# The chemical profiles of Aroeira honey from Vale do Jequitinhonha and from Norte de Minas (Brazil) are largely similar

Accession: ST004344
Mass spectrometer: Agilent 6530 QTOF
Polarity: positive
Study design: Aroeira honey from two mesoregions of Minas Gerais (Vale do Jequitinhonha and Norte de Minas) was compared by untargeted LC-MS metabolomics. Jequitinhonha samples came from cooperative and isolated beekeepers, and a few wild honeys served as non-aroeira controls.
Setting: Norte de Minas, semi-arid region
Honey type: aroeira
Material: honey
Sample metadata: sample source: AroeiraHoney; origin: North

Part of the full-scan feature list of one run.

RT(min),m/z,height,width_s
4.02,159.069,1.2e3,8
4.03,276.143,1.4e3,7
4.03,141.960,1.2e3,3
4.04,186.968,1.4e3,5
4.05,100.957,1.4e3,16
4.07,265.024,2.1e3,11
4.07,141.958,1.5e3,2
4.08,116.932,1.4e3,11
4.08,106.973,1.3e3,6
4.09,407.114,1.8e3,7
4.09,241.946,1.7e3,7
4.09,140.959,1.6e3,18
4.09,250.087,1.2e3,15
4.13,122.055,1.4e3,15
4.13,392.286,1.2e3,8
4.15,116.071,1.1e3,11
4.16,113.035,3.1e3,9
4.16,300.144,1.2e3,6
4.17,282.133,1.2e3,8
4.18,275.111,2.7e3,10
4.19,142.993,1.2e3,11
4.19,192.975,1.1e3,10
4.19,115.963,1.1e3,7
4.20,138.968,3.9e3,10
4.20,113.964,3.7e3,11
4.20,441.298,1.5e3,26
4.20,114.948,1.2e3,10
4.20,172.954,1.2e3,8
4.21,144.102,1.1e3,4
4.22,275.009,2.4e3,5
4.22,178.966,1.1e3,6
4.23,122.097,2.2e3,4
4.23,315.156,2.2e3,4
4.23,109.943,2.1e3,2
4.23,188.999,1.5e3,9
4.24,337.044,2.5e3,10
4.24,273.183,1.2e3,3
4.24,217.001,1.2e3,10
4.24,329.170,2.1e3,3
4.24,254.956,1.3e3,8
